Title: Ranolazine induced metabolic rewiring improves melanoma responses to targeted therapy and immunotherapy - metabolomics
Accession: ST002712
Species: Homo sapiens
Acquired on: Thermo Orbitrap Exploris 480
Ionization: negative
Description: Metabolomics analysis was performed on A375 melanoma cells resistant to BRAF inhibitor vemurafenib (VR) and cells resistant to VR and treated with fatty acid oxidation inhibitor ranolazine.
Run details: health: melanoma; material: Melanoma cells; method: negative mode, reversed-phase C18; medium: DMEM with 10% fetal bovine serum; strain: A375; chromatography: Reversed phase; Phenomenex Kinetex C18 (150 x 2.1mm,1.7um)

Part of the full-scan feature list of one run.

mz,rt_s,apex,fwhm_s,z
98.394,148,1.3e5,3,-
680.478,148,8.6e4,6,-
289.166,148,6.4e5,2,1
180.034,148,3.6e5,14,-
447.064,148,2.7e5,2,-
200.986,148,8.0e4,7,-
149.995,148,7.0e4,15,-
333.220,148,6.0e4,3,-
475.113,148,5.9e4,2,-
795.518,148,3.7e5,4,1
392.284,148,2.1e5,25,-
135.945,148,2.0e5,16,-
965.538,148,1.3e5,4,-
483.041,148,8.6e4,2,-
884.594,148,8.4e4,2,-
187.134,148,7.2e4,1,-
220.886,148,6.8e4,2,-
957.444,148,6.5e4,2,-
590.268,148,6.3e4,2,-
403.270,149,9.9e4,3,-
561.438,149,7.7e4,2,-
951.522,149,7.1e4,4,-
413.166,149,6.1e4,4,-
119.933,149,6.0e4,2,-
821.534,149,7.6e5,2,1
275.150,149,4.9e5,2,-
327.180,149,1.4e5,5,-
481.302,149,9.1e4,15,-
80.917,149,8.7e4,5,-
85.029,149,7.1e4,4,-
158.912,149,6.3e4,9,-
201.957,149,1.0e5,4,-
539.326,149,7.4e4,2,-
763.540,149,6.8e4,2,-
269.212,150,5.0e5,2,1
341.270,150,1.9e5,2,-
187.061,150,9.9e4,9,-
693.471,150,7.3e4,3,-
776.553,150,7.0e4,4,-
554.289,150,6.5e4,4,-
173.082,150,6.2e4,4,-
719.487,150,5.3e5,3,1
225.186,150,4.0e5,2,-
429.213,150,2.7e5,3,-
369.301,150,2.6e5,2,-
194.049,150,1.8e5,11,-
555.482,150,1.5e5,2,-
419.320,150,1.0e5,6,-
599.508,150,9.9e4,2,-
433.317,150,8.5e4,2,-
175.080,150,8.0e4,3,-
966.541,150,7.3e4,3,-
513.356,150,6.3e4,2,-
591.321,150,5.5e4,2,-
116.926,150,3.5e5,2,-
201.077,150,7.6e4,6,-
261.134,150,4.5e5,2,-
429.286,150,1.8e5,2,-
347.244,150,1.6e5,2,-
389.292,151,4.9e5,5,-
87.009,151,3.7e5,18,-
99.926,151,2.1e5,11,-
521.397,151,1.1e5,4,-
389.336,151,7.1e4,3,-
93.824,151,6.9e4,8,-
101.062,151,6.6e4,2,-
277.184,151,5.8e4,2,-
473.403,151,5.4e4,2,-
311.259,151,4.2e5,4,1
248.080,151,1.6e5,5,-
97.328,151,1.5e5,5,-
214.859,151,1.0e5,15,-
255.087,151,8.4e4,12,-
271.228,151,4.8e5,2,1
227.399,151,4.5e5,1,-
329.288,151,2.9e5,25,-
896.538,151,1.2e5,5,-
107.923,151,7.9e4,3,-
185.082,151,5.7e4,2,-
342.173,151,8.0e4,5,-
670.300,152,8.1e4,21,-
134.866,152,6.3e4,3,-
247.119,152,2.8e5,2,-
895.534,152,2.0e5,3,-
171.139,152,1.7e5,3,-
114.020,152,1.5e5,6,-
375.309,152,1.4e5,9,-
71.014,152,1.3e5,15,-
781.487,152,1.3e5,3,1
598.370,152,1.0e5,6,-
563.249,152,1.0e5,3,-
367.270,152,9.3e4,4,-
118.969,152,7.4e4,2,-
848.665,152,6.8e4,3,-
593.373,152,4.0e5,33,-
537.384,152,3.4e5,22,-
173.046,152,2.8e5,14,-
301.217,152,2.3e5,1,-
156.945,152,1.7e5,5,-
314.278,152,1.2e5,3,-
